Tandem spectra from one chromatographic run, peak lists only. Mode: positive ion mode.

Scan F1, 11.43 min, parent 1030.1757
ms2 = [(1030.1749,999),(1028.1895,18),(1027.6957,23),(1027.2007,22),(1007.6658,13),(964.6341,14),(964.1359,11),(951.1302,11),(942.6232,24),(942.1262,25),(310.2856,66),(309.2831,264),(177.1128,11),(133.0878,19)]

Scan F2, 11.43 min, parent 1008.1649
ms2 = [(1008.1620,999),(1006.6462,10),(1006.1848,15),(1005.6857,27),(1005.1895,17),(942.1240,8),(941.6319,10),(920.6075,10),(920.1143,9),(311.2903,8),(310.2854,62),(309.2823,241),(265.2554,12),(133.0875,19)]

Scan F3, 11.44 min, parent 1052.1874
ms2 = [(1052.1890,999),(1050.2063,21),(1049.7065,22),(1049.2090,26),(1029.6696,10),(986.6459,16),(986.1448,23),(985.6415,27),(965.1393,33),(964.6325,47),(964.1349,50),(310.2862,59),(309.2825,255),(133.0882,17)]

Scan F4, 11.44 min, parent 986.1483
ms2 = [(986.1486,999),(984.1686,14),(983.6635,20),(983.1744,15),(311.2874,12),(310.2865,57),(309.2824,248),(265.2554,9),(177.1165,8),(133.0869,17)]

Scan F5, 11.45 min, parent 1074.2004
ms2 = [(1074.2018,999),(1072.2225,23),(1071.7251,30),(1008.6691,35),(1008.1578,51),(1007.6637,54),(987.6571,24),(987.1547,65),(986.6510,145),(986.1462,148),(985.6492,44),(310.2856,66),(309.2826,262),(133.0887,27)]

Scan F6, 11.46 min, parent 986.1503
ms2 = [(986.1497,999),(984.1686,12),(983.6696,20),(983.1682,13),(310.2864,46),(309.2834,230),(265.2568,8),(133.0871,10)]

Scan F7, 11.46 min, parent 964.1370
ms2 = [(964.1363,999),(962.1698,14),(961.6602,22),(961.1669,31),(960.6645,26),(960.1519,15),(311.2893,7),(310.2873,49),(309.2827,203),(265.2574,9),(133.0880,11),(89.0628,7)]

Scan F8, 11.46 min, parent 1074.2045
ms2 = [(1074.2030,999),(1071.7172,20),(1071.2269,19),(1008.6682,33),(1008.1602,51),(1007.6618,58),(987.6561,28),(987.1521,90),(986.6508,177),(986.1477,166),(985.6512,44),(964.1374,22),(310.2856,45),(309.2827,273)]

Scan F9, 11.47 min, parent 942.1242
ms2 = [(942.1238,999),(940.1419,10),(939.6414,16),(311.2918,8),(310.2859,50),(309.2836,217),(265.2562,8),(133.0859,9),(89.0625,7)]

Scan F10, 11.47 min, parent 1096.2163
ms2 = [(1096.2158,999),(1030.6780,43),(1030.1780,92),(1029.6722,82),(1009.6662,65),(1009.1655,150),(1008.6661,323),(1008.1660,301),(1007.6618,76),(986.6499,29),(986.1508,73),(985.6508,60),(310.2865,73),(309.2837,315)]

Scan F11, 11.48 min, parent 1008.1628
ms2 = [(1008.1630,999),(1006.1841,13),(1005.6856,22),(1005.1837,17),(985.6565,10),(942.6226,11),(942.1237,22),(941.6195,22),(921.1137,11),(920.6110,30),(920.1109,27),(310.2861,53),(309.2831,218),(133.0882,16)]

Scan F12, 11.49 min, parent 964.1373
ms2 = [(964.1369,999),(962.1591,12),(961.6616,19),(961.1643,18),(960.6604,13),(960.1599,11),(525.2957,7),(310.2863,42),(309.2830,213),(265.2580,9),(133.0878,10)]

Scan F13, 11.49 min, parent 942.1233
ms2 = [(942.1236,999),(940.1447,9),(939.6442,13),(939.1431,7),(310.2862,46),(309.2831,183),(265.2553,10),(177.1145,6),(133.0887,10)]

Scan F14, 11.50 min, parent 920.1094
ms2 = [(920.1102,999),(918.1102,6),(917.6265,15),(917.1271,6),(310.2867,39),(309.2831,195),(265.2566,10),(133.0883,8)]

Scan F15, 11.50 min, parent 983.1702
ms2 = [(983.1735,71),(920.1069,58),(919.6118,53),(899.1010,35),(898.5991,97),(898.0968,178),(897.5956,162),(569.3251,36),(525.2914,35),(311.2897,34),(310.2865,187),(309.2833,999),(133.0881,64)]

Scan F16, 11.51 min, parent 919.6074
ms2 = [(919.6085,999),(917.6244,11),(917.1298,9),(481.2674,8),(310.2860,45),(309.2830,227),(265.2565,15),(177.1138,8),(133.0882,10)]

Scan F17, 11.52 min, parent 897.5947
ms2 = [(897.5945,999),(896.0897,8),(895.6215,8),(895.1187,10),(393.2143,7),(310.2855,42),(309.2823,238),(265.2565,12)]

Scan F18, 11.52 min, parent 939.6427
ms2 = [(939.6375,60),(854.0674,43),(853.5688,33),(525.2979,33),(311.2888,37),(310.2865,202),(309.2828,999),(265.2541,49),(133.0885,42)]

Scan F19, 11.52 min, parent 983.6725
ms2 = [(983.6744,58),(920.6169,56),(920.1078,104),(919.6074,91),(899.1013,77),(898.5988,197),(898.0983,357),(897.5946,320),(525.2979,30),(481.2704,39),(310.2859,177),(309.2827,999),(265.2589,38),(133.0896,54)]

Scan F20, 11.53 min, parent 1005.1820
ms2 = [(1005.1811,45),(964.1400,50),(963.6367,47),(942.6244,58),(942.1193,123),(941.6188,148),(921.1145,181),(920.6107,528),(920.1082,910),(919.6081,813),(897.5958,45),(310.2864,217),(309.2834,999),(133.0874,63)]

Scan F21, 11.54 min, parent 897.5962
ms2 = [(897.5954,999),(895.6234,8),(895.1242,10),(481.2684,8),(310.2861,43),(309.2828,191),(265.2558,11),(133.0887,8)]

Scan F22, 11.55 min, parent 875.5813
ms2 = [(875.5822,999),(873.6138,7),(873.5652,6),(873.0975,9),(437.2393,6),(311.2809,6),(310.2857,55),(309.2831,176),(265.2566,15),(247.2464,7),(133.0884,7),(89.0627,7)]

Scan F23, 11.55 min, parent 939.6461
ms2 = [(939.6422,52),(898.0956,40),(876.5791,35),(876.0835,54),(875.5811,57),(854.5736,75),(854.0723,111),(853.5714,103),(481.2654,44),(310.2874,241),(309.2827,999),(265.2545,34),(177.1131,35),(133.0884,65)]

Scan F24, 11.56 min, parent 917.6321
ms2 = [(917.6302,42),(909.1224,34),(854.0638,32),(832.0583,49),(831.5540,33),(525.2933,32),(481.2684,37),(310.2867,257),(309.2830,999),(265.2545,48),(133.0873,45)]

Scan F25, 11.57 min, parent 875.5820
ms2 = [(875.5807,999),(873.5782,8),(873.1043,6),(481.3580,6),(481.2696,5),(311.2900,7),(310.2869,39),(309.2833,170),(265.2553,13),(177.1173,5),(133.0870,7)]

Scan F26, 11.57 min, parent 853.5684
ms2 = [(853.5685,999),(851.5753,6),(851.0901,7),(797.8438,9),(797.5164,10),(797.1758,21),(796.8395,10),(785.4257,6),(310.2863,44),(309.2828,166),(265.2577,14),(133.0884,7)]

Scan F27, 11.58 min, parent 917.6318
ms2 = [(917.6278,50),(875.5749,36),(854.5684,35),(854.0707,69),(853.5686,75),(832.5623,55),(832.0557,140),(831.5572,131),(525.3826,35),(481.2667,55),(310.2874,242),(309.2834,999),(265.2565,55),(133.0883,62)]

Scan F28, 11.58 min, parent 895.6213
ms2 = [(895.6172,51),(831.5595,37),(810.0411,33),(809.5426,45),(481.2667,50),(310.2870,252),(309.2830,999),(265.2541,65),(133.0871,40)]

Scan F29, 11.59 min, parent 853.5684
ms2 = [(853.5679,999),(851.5892,6),(851.0856,5),(797.5117,10),(797.1816,18),(796.8415,12),(311.2899,6),(310.2866,38),(309.2832,175),(265.2559,13),(135.1203,5),(133.0884,7),(89.0624,7)]

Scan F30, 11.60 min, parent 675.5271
ms2 = [(675.5264,999),(673.5092,57),(588.4776,38),(587.4733,56),(565.4924,18),(559.4371,19),(447.3175,68),(419.2826,19),(383.3218,22),(355.2896,42),(323.2583,22),(322.2468,38),(321.2439,122),(293.2133,59)]

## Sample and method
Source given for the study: food fermentation metagenome
Acquired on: maXis
Preparation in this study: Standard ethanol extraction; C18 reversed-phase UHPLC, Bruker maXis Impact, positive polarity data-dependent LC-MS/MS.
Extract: ethanol
Method: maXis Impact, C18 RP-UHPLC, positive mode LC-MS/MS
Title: GFOP - Food - Plate4 fermented
